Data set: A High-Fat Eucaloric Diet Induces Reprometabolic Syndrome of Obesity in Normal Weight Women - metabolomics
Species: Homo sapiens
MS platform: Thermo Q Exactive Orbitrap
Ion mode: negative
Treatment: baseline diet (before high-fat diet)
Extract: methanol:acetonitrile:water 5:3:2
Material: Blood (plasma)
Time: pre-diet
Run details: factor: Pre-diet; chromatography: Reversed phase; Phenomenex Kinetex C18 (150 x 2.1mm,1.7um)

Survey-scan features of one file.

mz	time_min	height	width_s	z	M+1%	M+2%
739.000	1.56	4.5e4	4	-	-	-
275.034	1.56	4.2e4	7	-	-	-
821.003	1.56	3.9e4	5	-	-	-
852.972	1.56	3.5e4	5	-	-	-
888.991	1.56	3.4e4	5	-	-	-
881.003	1.56	3.3e4	6	-	-	-
195.992	1.56	3.2e4	12	-	-	-
68.781	1.56	2.5e4	3	-	-	-
439.040	1.56	2.3e4	6	-	-	-
87.027	1.56	2.3e4	3	-	-	-
654.987	1.56	2.0e4	5	-	-	-
70.338	1.56	1.9e4	3	-	-	-
67.224	1.56	1.8e4	2	-	-	-
181.022	1.56	1.6e4	3	-	-	-
443.005	1.56	1.5e4	2	-	-	-
130.050	1.56	1.5e4	3	-	-	-
715.039	1.57	1.7e5	6	-	-	-
140.971	1.57	6.0e4	5	-	-	-
866.988	1.57	3.3e4	4	-	-	-
895.019	1.57	1.9e4	2	-	-	-
172.022	1.57	1.5e4	3	-	-	-
142.011	1.58	6.8e4	12	-	-	-
340.990	1.58	4.8e4	10	-	-	-
770.970	1.58	4.5e4	5	-	-	-
471.034	1.58	4.3e4	7	-	-	-
182.012	1.58	3.7e4	10	-	-	-
422.993	1.58	3.2e4	8	-	-	-
80.024	1.58	3.1e4	2	-	-	-
453.056	1.58	3.1e4	4	-	-	-
155.032	1.58	3.0e4	7	-	-	-
199.069	1.58	2.7e4	13	-	-	-
718.999	1.58	2.6e4	5	-	-	-
622.979	1.58	2.5e4	6	-	-	-
689.972	1.58	2.1e4	4	-	-	-
634.994	1.58	3.8e5	6	1	17	11
716.998	1.58	2.1e5	6	-	-	-
100.998	1.58	1.9e5	2	-	-	-
702.982	1.58	1.6e5	6	1	22	15
210.007	1.58	1.3e5	11	-	-	-
799.000	1.58	9.1e4	5	1	24	-
568.010	1.58	8.9e4	6	-	-	-
784.985	1.58	7.3e4	6	-	-	-
289.049	1.58	6.0e4	6	-	-	-
207.046	1.58	5.1e4	8	-	-	-
813.016	1.58	5.1e4	5	-	-	-
569.006	1.58	5.0e4	5	-	-	-
357.037	1.58	4.4e4	4	-	-	-
651.010	1.58	4.1e4	4	-	-	-
540.973	1.58	3.9e4	6	-	-	-
143.022	1.58	3.8e4	8	-	-	-
896.977	1.58	2.9e4	5	-	-	-
644.940	1.58	2.8e4	6	-	-	-
674.951	1.58	2.6e4	6	-	-	-
607.967	1.58	2.3e4	5	-	-	-
193.030	1.58	2.2e4	6	-	-	-
153.066	1.58	1.8e4	3	-	-	-
139.014	1.58	1.8e4	5	-	-	-
731.013	1.59	1.6e5	4	1	25	-
553.995	1.59	8.7e4	6	-	-	-
457.976	1.59	4.5e4	6	-	-	-
426.961	1.59	2.9e4	6	-	-	-
209.999	1.59	2.8e4	8	-	-	-
890.949	1.59	2.7e4	4	-	-	-
83.010	1.59	1.7e4	3	-	-	-
620.979	1.60	2.3e5	6	1	23	-
129.004	1.60	1.3e5	12	-	-	-
124.000	1.60	1.1e5	8	-	-	-
746.987	1.60	8.8e4	5	1	28	-
111.026	1.60	4.9e4	10	-	-	-
800.959	1.60	4.9e4	5	1	36	-
371.053	1.60	4.3e4	6	-	-	-
718.001	1.60	4.1e4	6	-	-	-
882.962	1.60	3.1e4	4	-	-	-
734.971	1.60	2.9e4	5	-	-	-
588.958	1.60	2.0e4	5	-	-	-
195.996	1.60	1.9e4	3	-	-	-
70.556	1.60	1.7e4	3	-	-	-
538.975	1.61	3.5e5	6	1	17	-
224.023	1.61	3.4e5	8	1	20	-
649.010	1.61	3.2e5	5	1	20	-
127.995	1.61	2.4e5	11	-	-	-
125.042	1.61	2.0e5	9	-	-	-
664.984	1.61	1.6e5	5	1	20	-
636.953	1.61	1.5e5	5	1	17	20
524.959	1.61	1.4e5	6	-	-	-
227.101	1.61	9.9e4	7	-	-	-
82.002	1.61	8.0e4	10	-	-	-
814.974	1.61	6.9e4	5	-	-	-
704.941	1.61	5.2e4	5	-	-	-
762.961	1.61	4.0e4	3	-	-	-
590.968	1.61	3.8e4	6	-	-	-
520.970	1.61	3.4e4	6	-	-	-
740.958	1.61	3.4e4	5	-	-	-
508.965	1.61	3.0e4	8	-	-	-
278.996	1.61	3.0e4	8	-	-	-
116.053	1.61	2.8e4	14	-	-	-
108.005	1.61	2.7e4	9	-	-	-
726.943	1.61	2.5e4	8	-	-	-
306.019	1.61	2.2e4	8	-	-	-
650.968	1.61	2.1e5	5	1	21	19
122.035	1.61	1.5e5	5	-	-	-
732.972	1.61	1.3e5	5	-	-	-
442.957	1.61	1.3e5	7	-	-	-
322.995	1.61	1.2e5	6	-	-	-
606.963	1.61	1.0e5	6	-	-	-
688.968	1.61	7.5e4	7	-	-	-
554.989	1.61	5.7e4	6	-	-	-
584.978	1.61	4.2e4	5	-	-	-
524.995	1.61	4.1e4	3	-	-	-
583.984	1.61	3.9e4	4	-	-	-
562.936	1.61	3.6e4	6	-	-	-
592.948	1.61	3.2e4	7	-	-	-
555.952	1.61	3.0e4	4	-	-	-
506.954	1.61	2.5e4	4	-	-	-
309.105	1.61	2.4e4	7	-	-	-
126.055	1.61	2.4e4	10	-	-	-
195.038	1.61	2.0e4	5	-	-	-
668.942	1.62	2.4e4	2	-	-	-
756.933	1.62	2.1e4	3	-	-	-
582.981	1.63	2.9e5	5	-	-	-
638.911	1.63	5.6e4	4	-	-	-
510.944	1.63	4.6e4	7	-	-	-
786.945	1.63	4.5e4	6	-	-	-
576.952	1.63	4.2e4	8	-	-	-
830.949	1.63	4.2e4	4	-	-	-
494.949	1.63	3.7e4	8	-	-	-
733.974	1.63	3.6e4	4	-	-	-
67.986	1.63	3.6e4	12	-	-	-
832.907	1.63	3.5e4	2	-	-	-
828.990	1.63	3.1e4	5	-	-	-
666.984	1.63	3.0e4	5	-	-	-
720.915	1.63	3.0e4	3	-	-	-
690.926	1.63	2.7e4	3	-	-	-
510.980	1.63	2.6e4	6	-	-	-
500.978	1.64	3.5e5	5	1	16	15
568.965	1.64	3.4e5	5	1	17	16
486.962	1.64	3.3e5	5	1	13	17
554.949	1.64	2.4e5	4	-	-	-
322.001	1.64	1.6e5	6	-	-	-
360.990	1.64	1.4e5	6	-	-	-
390.982	1.64	1.0e5	5	-	-	-
718.956	1.64	9.6e4	5	1	24	-
598.955	1.64	9.2e4	4	-	-	-
680.958	1.64	7.9e4	4	-	-	-
442.992	1.64	7.6e4	7	-	-	-
748.945	1.64	7.2e4	4	-	-	-
458.967	1.64	5.7e4	5	-	-	-
816.932	1.64	3.3e4	3	-	-	-
658.954	1.64	3.0e4	7	-	-	-
750.904	1.64	2.8e4	3	-	-	-
802.917	1.64	2.3e4	3	-	-	-
524.939	1.64	2.2e4	3	-	-	-
472.946	1.64	2.1e5	4	1	11	24
584.939	1.64	1.5e5	4	-	-	-
570.924	1.64	1.2e5	3	-	-	-
278.987	1.64	1.1e5	6	-	-	-
666.942	1.64	1.1e5	4	-	-	-
540.934	1.64	1.1e5	5	-	-	-
516.951	1.64	1.0e5	4	-	-	-
622.937	1.64	9.6e4	4	-	-	-
652.927	1.64	8.8e4	4	-	-	-
734.930	1.64	6.9e4	4	-	-	-
428.977	1.64	6.2e4	6	-	-	-
682.916	1.64	4.3e4	3	-	-	-
592.926	1.64	3.6e4	2	-	-	-
556.947	1.64	3.5e4	5	-	-	-
606.941	1.64	3.1e4	4	-	-	-
764.919	1.64	2.9e4	2	-	-	-
586.937	1.64	2.9e4	3	-	-	-
674.929	1.64	2.5e4	3	-	-	-
696.931	1.64	2.3e4	3	-	-	-
660.913	1.64	2.2e4	1	-	-	-
522.928	1.64	2.1e4	3	-	-	-
360.954	1.65	1.8e5	6	-	-	-
458.931	1.65	1.0e5	3	-	-	-
346.974	1.65	9.9e4	6	-	-	-
444.951	1.65	6.4e4	3	-	-	-
668.901	1.65	4.7e4	3	-	-	-
526.918	1.65	4.1e4	3	-	-	-
428.941	1.65	4.1e4	3	-	-	-
414.962	1.65	3.5e4	6	-	-	-
510.923	1.65	3.3e4	3	-	-	-
141.032	1.65	3.2e4	4	-	-	-
614.928	1.65	3.2e4	3	-	-	-
578.911	1.65	3.1e4	4	-	-	-
518.949	1.65	2.9e4	2	-	-	-
608.921	1.65	2.9e4	4	-	-	-
572.921	1.65	2.7e4	3	-	-	-
495.224	1.65	2.5e4	2	-	-	-
542.930	1.65	2.5e4	3	-	-	-
412.946	1.65	2.3e4	4	-	-	-
496.964	1.65	1.9e4	2	-	-	-
504.934	1.65	3.1e4	4	-	-	-
608.900	1.65	2.3e4	2	-	-	-
390.943	1.66	3.4e5	4	1	9	16
278.950	1.66	2.2e5	4	-	-	-
376.928	1.66	1.6e5	3	-	-	-
502.936	1.66	1.5e5	3	-	-	-
434.948	1.66	1.4e5	4	1	14	25
488.920	1.66	1.2e5	3	-	-	-
213.085	1.66	1.1e5	14	-	-	-
362.948	1.66	9.5e4	3	-	-	-
376.964	1.66	9.2e4	5	-	-	-
406.956	1.66	6.9e4	5	-	-	-
556.908	1.66	6.8e4	3	-	-	-
126.996	1.66	6.5e4	2	-	-	-
346.938	1.66	6.1e4	4	-	-	-
586.898	1.66	6.0e4	3	-	-	-
332.959	1.66	5.5e4	4	-	-	-
600.913	1.66	4.8e4	4	-	-	-
444.915	1.66	4.7e4	4	-	-	-
542.892	1.66	4.0e4	3	-	-	-
430.935	1.66	4.0e4	3	-	-	-
490.917	1.66	3.5e4	3	-	-	-
654.885	1.66	3.3e4	2	-	-	-
532.926	1.66	3.1e4	3	-	-	-
262.955	1.66	2.9e4	3	-	-	-
496.908	1.66	2.4e4	3	-	-	-
580.870	1.66	2.4e4	2	-	-	-
512.881	1.66	2.3e4	2	-	-	-
594.884	1.66	2.3e4	2	-	-	-
624.895	1.66	2.1e4	3	-	-	-
356.964	1.66	2.1e4	4	-	-	-
640.869	1.66	1.9e4	2	-	-	-
330.943	1.66	1.8e4	2	-	-	-
342.948	1.66	1.6e4	3	-	-	-
420.933	1.67	2.0e5	3	1	10	20
254.968	1.67	1.5e5	4	-	-	-
264.971	1.67	9.0e4	5	-	-	-
196.983	1.67	8.4e4	7	-	-	-
474.905	1.67	7.8e4	3	-	-	-
518.910	1.67	5.5e4	3	-	-	-
460.926	1.67	5.1e4	3	-	-	-
450.923	1.67	4.1e4	2	-	-	-
572.882	1.67	4.0e4	3	-	-	-
558.905	1.67	2.5e4	2	-	-	-
610.858	1.67	2.1e4	2	-	-	-
526.897	1.67	1.8e4	2	-	-	-
430.899	1.67	1.8e4	2	-	-	-
684.874	1.67	1.7e4	2	-	-	-
308.940	1.67	2.6e5	4	1	7	15
210.962	1.67	2.3e5	5	-	-	-
352.946	1.67	1.4e5	3	-	-	-
294.961	1.67	6.8e4	4	-	-	-
504.895	1.67	5.0e4	3	-	-	-
354.943	1.67	3.1e4	3	-	-	-
416.920	1.67	2.8e4	3	-	-	-
318.943	1.67	2.8e4	5	-	-	-
256.966	1.67	2.7e4	3	-	-	-
498.866	1.67	2.0e4	2	-	-	-
528.855	1.67	1.5e4	2	-	-	-
198.931	1.67	1.5e4	4	-	-	-
100.998	1.68	2.2e5	2	-	-	-
338.930	1.68	2.0e5	3	-	-	-
294.924	1.68	1.8e5	4	-	-	-
406.917	1.68	1.6e5	3	-	-	-
348.933	1.68	7.4e4	4	-	-	-
378.923	1.68	7.0e4	3	-	-	-
436.907	1.68	6.5e4	2	-	-	-
432.894	1.68	4.9e4	3	-	-	-
446.910	1.68	4.0e4	3	-	-	-
460.889	1.68	4.0e4	3	-	-	-
408.915	1.68	4.0e4	2	-	-	-
340.928	1.68	3.7e4	3	-	-	-
97.003	1.68	3.3e4	6	-	-	-
476.900	1.68	3.1e4	2	-	-	-
558.866	1.68	3.0e4	2	-	-	-
124.014	1.68	3.0e4	7	-	-	-
358.923	1.68	2.8e4	3	-	-	-
242.950	1.68	2.6e4	2	-	-	-
602.871	1.68	2.2e4	2	-	-	-
528.876	1.68	2.1e4	2	-	-	-
137.995	1.68	2.0e4	4	-	-	-
129.954	1.68	1.9e4	2	-	-	-
380.920	1.68	1.4e4	2	-	-	-
324.914	1.69	1.6e5	3	-	-	-
240.952	1.69	1.5e5	4	-	-	-
392.902	1.69	1.1e5	3	-	-	-
226.936	1.69	1.0e5	3	-	-	-
158.969	1.69	9.8e4	4	-	-	-
280.945	1.69	9.7e4	4	-	-	-
378.886	1.69	8.3e4	3	-	-	-
364.906	1.69	7.8e4	3	-	-	-
362.912	1.69	7.5e4	4	-	-	-
296.919	1.69	5.6e4	2	-	-	-
422.892	1.69	5.2e4	3	-	-	-
408.876	1.69	4.6e4	2	-	-	-
490.879	1.69	4.2e4	3	-	-	-
380.881	1.69	4.1e4	2	-	-	-
394.898	1.69	3.8e4	3	-	-	-
448.868	1.69	3.7e4	2	-	-	-
326.912	1.69	3.6e4	2	-	-	-
476.863	1.69	3.3e4	2	-	-	-
243.075	1.69	3.1e4	5	-	-	-
278.930	1.69	3.1e4	3	-	-	-
346.917	1.69	2.7e4	2	-	-	-
514.840	1.69	2.7e4	2	-	-	-
462.884	1.69	2.7e4	2	-	-	-
500.825	1.69	2.5e4	2	-	-	-
446.874	1.69	2.4e4	2	-	-	-
400.889	1.69	2.2e4	3	-	-	-
312.896	1.69	2.2e4	2	-	-	-
362.891	1.69	2.0e4	2	-	-	-
430.878	1.69	2.0e4	2	-	-	-
106.013	1.69	1.9e4	3	-	-	-
212.957	1.69	1.9e4	2	-	-	-
402.905	1.69	1.8e4	2	-	-	-
114.979	1.69	1.6e5	5	-	-	-
196.946	1.69	1.4e5	4	-	-	-
310.898	1.69	1.2e5	3	-	-	-
218.963	1.69	1.1e5	4	-	-	-
76.987	1.69	1.1e5	13	-	-	-
280.909	1.69	9.8e4	4	-	-	-
266.929	1.69	9.2e4	4	-	-	-
264.935	1.69	8.9e4	5	-	-	-
350.891	1.69	8.9e4	3	-	-	-
212.921	1.69	8.5e4	3	-	-	-
296.883	1.69	8.0e4	3	-	-	-
334.917	1.69	6.2e4	4	-	-	-
282.903	1.69	5.1e4	3	-	-	-
348.896	1.69	4.2e4	4	-	-	-
418.878	1.69	3.7e4	3	-	-	-
366.865	1.69	3.6e4	2	-	-	-
394.860	1.69	3.6e4	2	-	-	-
416.863	1.69	3.5e4	2	-	-	-
486.809	1.69	3.2e4	2	-	-	-
143.969	1.69	3.0e4	6	-	-	-
434.852	1.69	3.0e4	2	-	-	-
344.907	1.69	2.4e4	3	-	-	-
380.845	1.69	2.3e4	2	-	-	-
516.798	1.69	2.0e4	2	-	-	-
157.985	1.69	1.7e4	2	-	-	-
182.967	1.70	6.6e4	7	-	-	-
364.870	1.70	4.3e4	3	-	-	-
276.920	1.70	2.7e4	3	-	-	-
420.837	1.70	2.6e4	2	-	-	-
404.862	1.70	2.6e4	2	-	-	-
198.941	1.70	2.5e4	2	-	-	-
239.093	1.71	3.5e5	2	-	-	-
144.953	1.71	2.1e5	4	-	-	-
336.875	1.71	6.9e4	3	-	-	-
264.914	1.71	6.5e4	4	-	-	-
268.888	1.71	5.3e4	3	-	-	-
348.875	1.71	3.8e4	3	-	-	-
184.925	1.71	3.6e4	2	-	-	-
280.888	1.71	3.5e4	3	-	-	-
352.849	1.71	2.8e4	2	-	-	-
102.961	1.71	2.5e4	2	-	-	-
129.975	1.71	1.8e4	3	-	-	-
157.005	1.71	1.7e4	4	-	-	-
74.023	1.71	3.6e5	30	-	-	-
100.963	1.71	3.1e5	4	-	-	-
192.957	1.71	1.7e5	7	-	-	-
250.898	1.71	1.7e5	4	-	-	-
168.951	1.71	1.1e5	7	-	-	-
252.914	1.71	1.0e5	3	-	-	-
236.939	1.71	8.1e4	5	-	-	-
229.060	1.71	8.0e4	5	-	-	-
334.860	1.71	7.7e4	3	-	-	-
116.958	1.71	7.4e4	7	-	-	-
266.872	1.71	7.3e4	3	-	-	-
320.901	1.71	6.3e4	4	-	-	-
250.955	1.71	6.2e4	6	-	-	-
284.886	1.71	5.3e4	3	-	-	-
200.889	1.71	4.5e4	4	-	-	-
118.929	1.71	4.5e4	4	-	-	-
340.881	1.71	4.2e4	2	-	-	-
402.847	1.71	4.1e4	3	-	-	-
262.904	1.71	4.1e4	3	-	-	-
180.939	1.71	3.8e4	5	-	-	-
350.833	1.71	3.4e4	2	-	-	-
300.860	1.71	3.1e4	2	-	-	-
354.897	1.71	3.0e4	2	-	-	-
179.941	1.71	2.6e4	2	-	-	-
252.896	1.71	2.6e4	2	-	-	-
330.891	1.71	2.4e4	2	-	-	-
142.982	1.71	2.2e4	4	-	-	-
215.044	1.71	2.0e4	2	-	-	-
230.913	1.71	1.9e4	2	-	-	-
246.075	1.72	3.2e5	2	-	-	-
149.060	1.72	3.0e5	2	-	-	-
188.071	1.72	2.8e5	2	-	-	-
122.035	1.72	2.8e5	3	-	-	-
234.924	1.72	1.6e5	7	-	-	-
256.920	1.72	1.2e5	7	-	-	-
129.029	1.72	1.2e5	14	-	-	-
229.144	1.72	9.6e4	4	-	-	-
159.102	1.72	9.3e4	2	-	-	-
216.898	1.72	8.6e4	4	-	-	-
318.885	1.72	7.3e4	3	-	-	-
248.940	1.72	6.0e4	9	-	-	-
141.029	1.72	5.8e4	6	-	-	-
222.903	1.72	5.7e4	5	-	-	-
160.949	1.72	5.7e4	3	-	-	-
166.936	1.72	4.7e4	7	-	-	-
332.901	1.72	4.3e4	4	-	-	-
290.891	1.72	4.2e4	3	-	-	-
168.041	1.72	3.2e4	4	-	-	-
246.930	1.72	2.8e4	3	-	-	-
130.086	1.72	2.5e4	2	-	-	-
